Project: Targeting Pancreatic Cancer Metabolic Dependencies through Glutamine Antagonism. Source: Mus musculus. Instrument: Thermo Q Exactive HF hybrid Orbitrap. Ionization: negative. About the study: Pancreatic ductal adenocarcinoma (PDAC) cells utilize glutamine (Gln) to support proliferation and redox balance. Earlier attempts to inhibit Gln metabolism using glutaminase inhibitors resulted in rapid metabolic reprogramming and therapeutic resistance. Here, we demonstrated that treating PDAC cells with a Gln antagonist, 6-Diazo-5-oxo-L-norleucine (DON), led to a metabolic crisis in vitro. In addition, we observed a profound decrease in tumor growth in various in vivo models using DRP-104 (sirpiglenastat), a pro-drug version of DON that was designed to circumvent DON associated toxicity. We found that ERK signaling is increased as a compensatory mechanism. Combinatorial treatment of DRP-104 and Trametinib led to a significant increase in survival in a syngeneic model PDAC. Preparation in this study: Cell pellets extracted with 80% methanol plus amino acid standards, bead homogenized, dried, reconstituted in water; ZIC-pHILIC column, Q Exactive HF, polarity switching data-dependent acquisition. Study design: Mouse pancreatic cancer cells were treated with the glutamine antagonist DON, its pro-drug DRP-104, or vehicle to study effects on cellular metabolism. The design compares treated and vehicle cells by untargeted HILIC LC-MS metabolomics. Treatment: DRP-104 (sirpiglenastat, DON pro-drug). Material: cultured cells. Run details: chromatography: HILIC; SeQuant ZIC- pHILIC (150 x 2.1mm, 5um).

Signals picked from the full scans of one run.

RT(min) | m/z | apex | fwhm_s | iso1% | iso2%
2.97 | 94.9957 | 1.8e5 | 9 | - | -
2.97 | 438.2979 | 8.5e4 | 33 | - | -
2.97 | 173.0243 | 6.8e4 | 9 | - | -
2.97 | 121.9005 | 6.4e4 | 12 | - | -
2.97 | 221.0812 | 3.2e4 | 12 | - | -
2.99 | 121.8777 | 7.7e4 | 8 | - | -
2.99 | 121.8556 | 6.6e4 | 16 | - | -
2.99 | 528.2930 | 4.3e4 | 21 | - | -
2.99 | 226.1806 | 4.2e4 | 21 | - | -
2.99 | 270.0254 | 3.2e4 | 13 | - | -
2.99 | 177.0914 | 2.7e4 | 12 | - | -
3.01 | 301.0051 | 3.2e4 | 13 | - | -
3.01 | 263.0918 | 3.0e4 | 13 | - | -
3.03 | 353.2325 | 2.0e5 | 13 | 17 | -
3.03 | 89.0415 | 8.9e4 | 18 | - | -
3.03 | 91.0048 | 4.5e4 | 53 | - | -
3.05 | 138.0185 | 3.3e4 | 16 | - | -
3.07 | 321.1911 | 3.5e4 | 11 | - | -
3.09 | 121.9005 | 4.9e4 | 5 | - | -
3.11 | 127.8960 | 6.2e4 | 77 | - | -
3.11 | 185.1175 | 4.0e4 | 16 | - | -
3.11 | 258.1705 | 3.1e4 | 10 | - | -
3.14 | 225.0069 | 1.4e5 | 10 | - | -
3.14 | 121.8794 | 5.0e4 | 11 | - | -
3.14 | 199.1699 | 4.0e4 | 11 | - | -
3.14 | 78.0137 | 3.6e4 | 11 | - | -
3.16 | 129.0908 | 1.5e5 | 8 | - | -
3.16 | 237.1128 | 4.1e4 | 13 | - | -
3.18 | 164.9772 | 1.9e5 | 10 | - | -
3.20 | 410.1458 | 1.5e5 | 11 | 17 | -
3.20 | 171.1018 | 1.0e5 | 16 | - | -
3.20 | 194.9879 | 3.7e4 | 16 | - | -
3.22 | 228.1598 | 3.2e4 | 8 | - | -
3.22 | 243.1706 | 3.0e4 | 9 | - | -
3.24 | 145.0858 | 5.1e4 | 7 | - | -
3.24 | 121.8568 | 4.8e4 | 20 | - | -
3.24 | 369.2273 | 4.1e4 | 13 | - | -
3.24 | 121.8796 | 3.7e4 | 8 | - | -
3.27 | 185.0269 | 1.5e5 | 7 | - | -
3.27 | 207.0113 | 9.9e4 | 8 | - | -
3.27 | 310.1191 | 7.7e4 | 8 | - | -
3.27 | 263.1492 | 6.5e4 | 7 | - | -
3.27 | 244.1083 | 6.2e4 | 8 | - | -
3.27 | 797.2978 | 5.6e4 | 5 | - | -
3.27 | 370.1403 | 4.8e4 | 7 | - | -
3.27 | 154.0861 | 3.3e4 | 14 | - | -
3.27 | 116.0493 | 3.1e4 | 8 | - | -
3.27 | 78.0029 | 3.1e4 | 9 | - | -
3.27 | 498.0704 | 3.0e4 | 8 | - | -
3.27 | 269.1025 | 2.9e4 | 11 | - | -
3.27 | 183.1020 | 2.8e4 | 12 | - | -
3.27 | 220.0971 | 2.8e4 | 6 | - | -
3.27 | 179.0342 | 2.7e4 | 16 | - | -
3.29 | 155.0704 | 1.7e5 | 13 | - | -
3.29 | 461.1414 | 1.0e5 | 8 | 23 | -
3.29 | 167.0191 | 9.0e4 | 7 | - | -
3.29 | 281.1751 | 7.8e4 | 7 | - | -
3.29 | 157.0861 | 6.6e4 | 8 | - | -
3.29 | 199.0969 | 5.9e4 | 9 | - | -
3.29 | 165.0549 | 4.6e4 | 7 | - | -
3.29 | 187.0967 | 4.4e4 | 8 | - | -
3.29 | 78.0148 | 3.9e4 | 6 | - | -
3.29 | 182.0448 | 3.8e4 | 7 | - | -
3.29 | 217.1072 | 3.5e4 | 9 | - | -
3.29 | 227.0917 | 3.5e4 | 23 | - | -
3.29 | 215.0917 | 3.3e4 | 16 | - | -
3.29 | 341.1597 | 2.8e4 | 9 | - | -
3.29 | 236.0920 | 2.7e4 | 6 | - | -
3.33 | 311.1854 | 2.0e5 | 8 | 18 | -
3.33 | 121.8586 | 4.9e4 | 8 | - | -
3.33 | 400.0928 | 3.8e4 | 11 | - | -
3.33 | 337.9050 | 3.7e4 | 13 | - | -
3.33 | 277.1219 | 3.2e4 | 20 | - | -
3.33 | 199.0604 | 3.1e4 | 11 | - | -
3.33 | 202.1077 | 2.9e4 | 8 | - | -
3.33 | 487.5199 | 2.8e4 | 8 | - | -
3.35 | 121.8795 | 5.2e4 | 8 | - | -
3.35 | 78.0140 | 4.7e4 | 13 | - | -
3.35 | 121.9016 | 4.7e4 | 15 | - | -
3.35 | 78.0032 | 3.1e4 | 11 | - | -
3.37 | 143.9144 | 1.2e5 | 9 | - | -
3.37 | 107.0350 | 8.7e4 | 10 | - | -
3.37 | 117.9276 | 3.3e4 | 11 | - | -
3.40 | 140.0704 | 4.5e4 | 49 | - | -
3.40 | 121.8578 | 4.4e4 | 12 | - | -
3.40 | 77.9921 | 4.0e4 | 20 | - | -
3.40 | 229.9354 | 3.2e4 | 14 | - | -
3.42 | 121.8802 | 5.1e4 | 5 | - | -
3.42 | 121.9026 | 4.4e4 | 8 | - | -
3.44 | 213.9630 | 6.9e4 | 10 | - | -
3.44 | 372.1552 | 2.9e4 | 38 | - | -
3.46 | 68.9841 | 1.1e5 | 9 | - | -
3.46 | 69.0048 | 9.8e4 | 7 | - | -
3.46 | 166.0143 | 6.8e4 | 26 | 12 | -
3.48 | 121.8813 | 5.0e4 | 15 | - | -
3.48 | 121.9034 | 4.1e4 | 10 | - | -
3.48 | 78.0149 | 3.6e4 | 9 | - | -
3.50 | 137.0231 | 3.8e4 | 14 | - | -
3.52 | 78.0155 | 3.4e4 | 10 | - | -
3.52 | 77.9929 | 3.4e4 | 6 | - | -
3.52 | 78.0039 | 2.7e4 | 24 | - | -
3.54 | 165.0401 | 3.0e4 | 22 | - | -
3.57 | 113.0063 | 1.7e5 | 7 | - | -
3.57 | 121.0282 | 6.1e4 | 13 | - | -
3.59 | 94.9630 | 3.4e4 | 27 | - | -
3.59 | 111.0074 | 3.0e4 | 48 | - | -
3.61 | 131.0702 | 1.3e5 | 25 | - | -
3.61 | 150.0008 | 1.3e5 | 15 | - | -
3.63 | 150.0006 | 1.2e5 | 14 | - | -
3.63 | 91.0370 | 5.4e4 | 27 | - | -
3.63 | 121.9039 | 3.2e4 | 11 | - | -
3.65 | 92.0203 | 8.3e4 | 45 | - | -
3.65 | 121.8592 | 4.2e4 | 13 | - | -
3.65 | 148.9996 | 3.2e4 | 16 | - | -
3.67 | 121.8591 | 5.0e4 | 5 | - | -
3.67 | 77.9928 | 4.3e4 | 11 | - | -
3.70 | 121.8815 | 7.8e4 | 9 | - | -
3.70 | 77.9924 | 6.9e4 | 8 | - | -
3.70 | 78.0153 | 6.9e4 | 7 | - | -
3.70 | 241.1184 | 5.2e4 | 27 | - | -
3.70 | 78.0040 | 4.1e4 | 12 | - | -
3.70 | 78.0266 | 3.3e4 | 8 | - | -
3.72 | 91.0363 | 8.0e4 | 17 | - | -
3.72 | 77.9949 | 5.3e4 | 14 | - | -
3.72 | 165.0406 | 4.1e4 | 27 | - | -
3.72 | 223.0275 | 3.1e4 | 44 | - | -
3.74 | 121.9054 | 9.7e4 | 13 | - | -
3.74 | 166.4851 | 9.5e4 | 14 | - | -
3.74 | 93.0175 | 5.5e4 | 29 | - | -
3.74 | 136.8615 | 4.8e4 | 28 | - | -
3.74 | 744.5527 | 4.5e4 | 63 | 61 | -
3.74 | 160.0250 | 3.9e4 | 21 | - | -
3.74 | 224.8027 | 3.8e4 | 33 | - | -
3.74 | 168.9715 | 3.5e4 | 10 | - | -
3.74 | 223.7973 | 3.2e4 | 17 | - | -
3.74 | 121.8930 | 2.7e4 | 21 | - | -
3.77 | 121.8618 | 9.2e4 | 6 | - | -
3.77 | 91.0049 | 8.7e4 | 19 | - | -
3.77 | 77.9934 | 8.5e4 | 6 | - | -
3.77 | 78.0051 | 7.3e4 | 17 | - | -
3.77 | 121.8843 | 4.6e4 | 13 | - | -
3.77 | 165.5142 | 4.4e4 | 14 | - | -
3.77 | 78.0284 | 4.1e4 | 7 | - | -
3.77 | 78.0061 | 3.9e4 | 9 | - | -
3.77 | 166.4439 | 3.7e4 | 17 | - | -
3.77 | 121.9276 | 3.4e4 | 11 | - | -
3.77 | 78.0174 | 3.2e4 | 18 | - | -
3.79 | 169.9694 | 1.4e5 | 11 | - | -
3.79 | 77.9938 | 8.3e4 | 7 | - | -
3.79 | 78.0164 | 7.5e4 | 9 | - | -
3.79 | 78.0154 | 6.3e4 | 13 | - | -
3.79 | 170.0193 | 4.9e4 | 22 | - | -
3.79 | 726.5418 | 4.5e4 | 57 | - | -
3.79 | 121.8626 | 3.6e4 | 12 | - | -
3.79 | 834.6193 | 3.5e4 | 155 | - | -
3.79 | 874.6151 | 3.2e4 | 111 | - | -
3.79 | 77.9830 | 2.8e4 | 6 | - | -
3.82 | 167.0200 | 1.5e5 | 10 | - | -
3.82 | 121.8829 | 1.3e5 | 12 | - | -
3.82 | 121.8603 | 1.0e5 | 6 | - | -
3.82 | 121.9041 | 9.1e4 | 22 | - | -
3.82 | 832.6047 | 8.7e4 | 214 | - | -
3.82 | 487.5272 | 7.5e4 | 13 | - | -
3.82 | 78.0276 | 5.1e4 | 9 | - | -
3.82 | 203.8334 | 4.8e4 | 31 | - | -
3.82 | 136.8622 | 4.6e4 | 19 | - | -
3.82 | 121.9264 | 4.0e4 | 11 | - | -
3.82 | 78.0146 | 3.5e4 | 12 | - | -
3.82 | 164.9702 | 3.2e4 | 10 | - | -
3.82 | 121.9006 | 3.2e4 | 14 | - | -
3.82 | 78.0190 | 3.2e4 | 7 | - | -
3.82 | 121.9070 | 3.0e4 | 14 | - | -
3.82 | 121.9103 | 2.9e4 | 9 | - | -
3.82 | 487.3534 | 2.7e4 | 9 | - | -
3.84 | 77.9940 | 8.9e4 | 6 | - | -
3.84 | 116.9272 | 7.2e4 | 7 | - | -
3.84 | 794.5500 | 5.3e4 | 17 | - | -
3.84 | 77.9822 | 4.2e4 | 10 | - | -
3.84 | 78.0272 | 3.9e4 | 17 | - | -
3.84 | 121.8883 | 3.6e4 | 10 | - | -
3.84 | 143.9144 | 3.6e4 | 14 | - | -
3.84 | 180.0326 | 3.5e4 | 17 | - | -
3.84 | 346.1398 | 3.3e4 | 32 | - | -
3.84 | 121.8947 | 3.1e4 | 12 | - | -
3.84 | 78.0077 | 2.8e4 | 7 | - | -
3.84 | 78.0207 | 2.7e4 | 14 | - | -
3.87 | 78.0170 | 6.6e4 | 15 | - | -
3.87 | 121.8385 | 3.6e4 | 17 | - | -
3.87 | 205.8311 | 3.4e4 | 25 | - | -
3.87 | 157.0492 | 3.2e4 | 16 | - | -
3.89 | 134.8637 | 1.0e5 | 18 | - | -
3.89 | 165.4738 | 6.4e4 | 8 | - | -
3.89 | 77.9814 | 3.6e4 | 11 | - | -
3.89 | 120.9952 | 3.6e4 | 18 | - | -
3.89 | 180.0328 | 3.5e4 | 19 | - | -
3.89 | 701.5306 | 3.4e4 | 37 | 61 | -
3.89 | 221.7995 | 2.8e4 | 19 | - | -
3.89 | 808.5976 | 2.7e4 | 74 | - | -
3.91 | 806.5893 | 1.9e5 | 277 | - | -
3.91 | 181.9730 | 1.0e5 | 17 | - | -
3.91 | 121.8592 | 9.0e4 | 5 | - | -
3.91 | 94.9624 | 4.0e4 | 21 | - | -
3.91 | 205.8318 | 3.4e4 | 45 | - | -
3.91 | 176.0199 | 3.0e4 | 12 | - | -
3.93 | 145.0507 | 6.0e4 | 9 | - | -
3.93 | 109.0393 | 5.3e4 | 14 | - | -
3.93 | 209.0447 | 5.0e4 | 47 | - | -
3.93 | 132.0554 | 4.6e4 | 7 | - | -
3.93 | 83.0238 | 4.0e4 | 8 | - | -
3.93 | 91.0287 | 3.3e4 | 5 | - | -
3.93 | 82.0398 | 3.0e4 | 4 | - | -
3.95 | 78.0044 | 4.6e4 | 19 | - | -
3.97 | 172.9570 | 1.0e5 | 5 | - | -
3.97 | 255.3080 | 3.0e4 | 20 | - | -
4.04 | 168.9775 | 4.2e4 | 4 | - | -
4.04 | 131.0200 | 4.0e4 | 30 | - | -
4.04 | 115.0389 | 3.8e4 | 17 | - | -
4.04 | 131.0702 | 2.8e4 | 9 | - | -
4.09 | 780.5729 | 3.5e4 | 227 | - | -
4.11 | 91.0052 | 4.6e4 | 14 | - | -
4.11 | 94.9627 | 3.9e4 | 14 | - | -
4.15 | 116.9332 | 1.9e5 | 138 | - | -
4.15 | 134.8641 | 1.1e5 | 23 | - | -
4.15 | 101.0594 | 1.0e5 | 36 | - | -
4.21 | 121.9059 | 2.8e4 | 17 | - | -
4.24 | 93.0176 | 3.8e4 | 107 | - | -
4.26 | 163.0615 | 1.6e5 | 7 | - | -
4.26 | 81.0446 | 1.1e5 | 9 | - | -
4.26 | 157.0505 | 1.0e5 | 10 | - | -
4.26 | 110.0346 | 9.2e4 | 9 | - | -
4.26 | 171.0661 | 6.9e4 | 11 | - | -
4.26 | 159.0661 | 6.1e4 | 6 | - | -
4.26 | 189.0771 | 4.3e4 | 13 | - | -
4.26 | 149.0455 | 3.1e4 | 9 | - | -
4.26 | 187.0611 | 3.1e4 | 6 | - | -
4.26 | 149.0461 | 3.0e4 | 13 | - | -
4.29 | 78.0171 | 2.7e4 | 11 | - | -
4.32 | 245.1636 | 3.5e4 | 7 | - | -
4.34 | 165.9400 | 3.9e4 | 15 | - | -
4.37 | 190.0536 | 8.7e4 | 44 | - | -
4.37 | 94.9965 | 3.7e4 | 9 | - | -
4.39 | 121.8839 | 3.4e4 | 17 | - | -
4.39 | 121.0636 | 3.2e4 | 8 | - | -
4.42 | 164.8988 | 5.0e4 | 11 | - | -
4.45 | 162.9020 | 1.1e5 | 13 | - | -
4.45 | 143.9148 | 4.1e4 | 11 | - | -
4.45 | 91.0372 | 3.8e4 | 7 | - | -
4.45 | 121.8833 | 3.4e4 | 6 | - | -
4.45 | 121.9057 | 2.9e4 | 14 | - | -
4.47 | 91.0054 | 4.6e4 | 33 | - | -
4.47 | 164.8993 | 4.0e4 | 14 | - | -
4.47 | 255.1593 | 2.9e4 | 37 | - | -
4.51 | 109.0394 | 3.9e4 | 11 | - | -
4.51 | 83.0239 | 3.3e4 | 6 | - | -
4.53 | 127.8963 | 3.3e4 | 20 | - | -
4.57 | 166.0928 | 6.3e4 | 24 | - | -
4.59 | 215.1030 | 9.1e4 | 39 | - | -
4.61 | 245.0235 | 5.4e4 | 22 | 13 | -
4.61 | 94.9629 | 4.0e4 | 39 | - | -
4.66 | 203.0818 | 2.7e4 | 35 | - | -
4.70 | 121.8843 | 3.0e4 | 9 | - | -
4.74 | 134.8641 | 9.0e4 | 22 | - | -
4.74 | 91.0049 | 3.9e4 | 10 | - | -
4.74 | 121.8613 | 2.8e4 | 24 | - | -
4.76 | 121.8831 | 2.9e4 | 13 | - | -
4.81 | 120.9952 | 3.4e4 | 26 | - | -
4.81 | 245.0249 | 3.3e4 | 10 | - | -
4.83 | 107.0350 | 1.4e5 | 5 | - | -
4.83 | 132.0554 | 3.6e4 | 5 | - | -
4.83 | 109.0395 | 3.1e4 | 6 | - | -
4.85 | 166.0157 | 6.0e4 | 25 | - | -
4.85 | 83.0239 | 2.7e4 | 5 | - | -
4.87 | 155.0700 | 2.9e4 | 18 | - | -
4.89 | 176.0378 | 1.3e5 | 31 | - | -
4.89 | 94.9964 | 4.1e4 | 17 | - | -
4.89 | 91.0367 | 4.0e4 | 15 | - | -
4.91 | 166.0917 | 6.9e4 | 22 | - | -
4.96 | 107.0351 | 1.2e5 | 5 | - | -
4.98 | 166.0926 | 6.3e4 | 5 | - | -
5.07 | 94.9959 | 4.2e4 | 28 | - | -
5.18 | 139.0059 | 7.9e4 | 24 | - | -
5.18 | 170.0199 | 4.3e4 | 65 | - | -
5.21 | 87.0439 | 7.2e4 | 34 | - | -
5.25 | 137.0344 | 4.3e4 | 21 | - | -
5.25 | 231.1342 | 3.9e4 | 43 | - | -
5.28 | 166.0142 | 7.3e4 | 32 | - | -
5.28 | 94.9625 | 4.4e4 | 26 | - | -
5.28 | 233.0594 | 4.0e4 | 29 | - | -
5.28 | 91.0050 | 3.9e4 | 26 | - | -
5.28 | 127.9825 | 3.3e4 | 26 | - | -
5.32 | 85.0283 | 1.1e5 | 29 | - | -
5.35 | 166.0931 | 6.6e4 | 18 | - | -
5.35 | 191.0819 | 4.6e4 | 29 | - | -
5.38 | 128.0350 | 3.0e4 | 48 | - | -
5.46 | 139.0059 | 8.1e4 | 14 | - | -
5.46 | 91.0370 | 3.5e4 | 21 | - | -
5.46 | 121.8831 | 2.7e4 | 16 | - | -
5.48 | 217.1074 | 3.7e4 | 33 | - | -
5.55 | 94.9629 | 4.5e4 | 16 | - | -
5.55 | 157.1225 | 4.3e4 | 39 | - | -
5.55 | 91.0054 | 3.7e4 | 16 | - | -
5.59 | 873.6670 | 2.9e4 | 220 | - | -
5.62 | 110.9974 | 4.4e4 | 15 | - | -
5.64 | 187.1080 | 5.0e4 | 31 | - | -
5.64 | 192.0328 | 3.8e4 | 26 | - | -
5.64 | 170.0197 | 3.0e4 | 8 | - | -
5.66 | 107.0350 | 1.2e5 | 8 | - | -
5.69 | 201.0873 | 1.4e5 | 24 | 6 | -
5.69 | 94.9962 | 4.8e4 | 33 | - | -
5.69 | 91.0364 | 3.9e4 | 25 | - | -
5.75 | 166.0139 | 7.3e4 | 18 | - | -
5.75 | 94.9624 | 4.8e4 | 26 | - | -
5.75 | 127.9824 | 4.5e4 | 13 | - | -
5.75 | 196.0400 | 4.4e4 | 24 | - | -
5.79 | 139.0058 | 1.0e5 | 20 | - | -
5.79 | 115.0388 | 6.9e4 | 21 | - | -
5.88 | 217.1186 | 1.0e5 | 29 | - | -
5.92 | 167.0568 | 1.4e5 | 151 | - | -
5.97 | 128.0358 | 3.6e4 | 16 | - | -
5.99 | 169.0973 | 1.8e5 | 96 | - | -
5.99 | 166.0151 | 7.7e4 | 22 | - | -
5.99 | 94.9630 | 4.6e4 | 18 | - | -
5.99 | 127.9832 | 4.5e4 | 18 | - | -
5.99 | 91.0054 | 3.5e4 | 9 | - | -
6.03 | 166.0925 | 8.1e4 | 17 | - | -
6.03 | 94.9963 | 5.2e4 | 17 | - | -
6.03 | 91.0368 | 3.8e4 | 17 | - | -
6.06 | 107.0349 | 7.2e4 | 9 | - | -
6.06 | 121.8838 | 2.8e4 | 7 | - | -
6.10 | 87.0076 | 2.0e5 | 19 | - | -
6.10 | 136.0183 | 5.9e4 | 17 | - | -
6.10 | 132.0112 | 5.6e4 | 17 | - | -
6.12 | 168.0492 | 1.1e5 | 122 | 4 | -
6.16 | 218.1625 | 6.6e4 | 8 | - | -
6.16 | 218.0461 | 5.9e4 | 6 | - | -
6.18 | 172.9570 | 1.5e5 | 33 | - | -
6.18 | 134.8642 | 1.5e5 | 86 | - | -
6.18 | 139.0058 | 1.2e5 | 25 | - | -
6.18 | 154.9463 | 5.8e4 | 6 | - | -
6.20 | 166.0139 | 8.0e4 | 13 | - | -
6.20 | 121.8810 | 3.3e4 | 6 | - | -
6.22 | 106.0397 | 1.2e5 | 14 | - | -
6.25 | 166.0930 | 7.7e4 | 5 | - | -
6.25 | 94.9966 | 5.0e4 | 5 | - | -
6.27 | 88.0392 | 1.1e5 | 26 | - | -
6.27 | 168.0492 | 1.1e5 | 76 | - | -
6.27 | 437.2127 | 3.7e4 | 18 | - | -
6.27 | 121.8817 | 3.0e4 | 8 | - | -
6.27 | 121.9031 | 2.7e4 | 14 | - | -
6.29 | 218.0437 | 7.7e4 | 18 | 8 | -
6.29 | 94.9624 | 5.9e4 | 54 | - | -
6.31 | 218.1602 | 6.5e4 | 8 | - | -
6.31 | 73.0283 | 5.4e4 | 19 | - | -
6.31 | 206.0460 | 4.5e4 | 57 | - | -
6.33 | 166.0916 | 8.5e4 | 22 | - | -
6.33 | 94.9959 | 5.6e4 | 22 | - | -
6.33 | 91.0364 | 3.9e4 | 13 | - | -
6.35 | 110.9745 | 1.6e5 | 11 | - | -
6.35 | 121.8800 | 3.1e4 | 8 | - | -
6.37 | 218.0460 | 5.7e4 | 14 | - | -
6.37 | 218.1625 | 4.3e4 | 13 | - | -
6.37 | 121.8572 | 3.0e4 | 13 | - | -
6.37 | 78.0144 | 2.8e4 | 9 | - | -
6.39 | 120.9966 | 5.3e4 | 9 | - | -
6.39 | 154.9466 | 3.4e4 | 13 | - | -
6.39 | 121.8584 | 2.9e4 | 13 | - | -
6.41 | 120.0170 | 1.0e5 | 13 | - | -
6.44 | 187.1077 | 3.4e4 | 26 | - | -
6.44 | 120.9929 | 2.7e4 | 13 | - | -
6.48 | 396.1146 | 1.3e5 | 12 | 13 | -
6.48 | 462.1716 | 3.9e4 | 14 | 24 | -
6.50 | 91.0049 | 3.9e4 | 38 | - | -
6.50 | 121.9026 | 3.6e4 | 6 | - | -
6.50 | 208.9265 | 2.9e4 | 23 | - | -
6.50 | 78.0149 | 2.9e4 | 12 | - | -
6.50 | 77.9921 | 2.8e4 | 9 | - | -
6.52 | 119.9695 | 8.5e4 | 8 | - | -
6.52 | 93.0000 | 8.2e4 | 30 | - | -
6.52 | 121.8804 | 4.8e4 | 14 | - | -
6.52 | 111.0076 | 3.9e4 | 54 | - | -
6.52 | 157.1223 | 3.7e4 | 88 | - | -
6.54 | 111.0403 | 1.7e5 | 5 | - | -
6.54 | 126.9038 | 1.2e5 | 121 | - | -
6.54 | 110.0236 | 6.6e4 | 5 | - | -
6.54 | 157.0495 | 3.1e4 | 34 | - | -
6.54 | 136.9901 | 3.1e4 | 38 | - | -
6.54 | 121.9038 | 3.0e4 | 8 | - | -
6.59 | 127.9824 | 8.9e4 | 25 | - | -
6.59 | 128.0349 | 8.3e4 | 41 | - | -
6.59 | 121.8840 | 2.7e4 | 4 | - | -
6.61 | 243.1294 | 1.1e5 | 9 | - | -
6.61 | 166.0174 | 4.4e4 | 18 | - | -
6.64 | 78.0165 | 4.5e4 | 6 | - | -
6.64 | 383.0756 | 4.1e4 | 26 | - | -
6.64 | 112.0156 | 3.8e4 | 20 | - | -
6.67 | 190.0713 | 1.1e5 | 16 | - | -
6.67 | 121.8809 | 6.4e4 | 8 | - | -
6.67 | 227.0915 | 4.9e4 | 14 | - | -
6.67 | 78.0032 | 4.1e4 | 15 | - | -
6.67 | 305.0359 | 4.0e4 | 22 | - | -
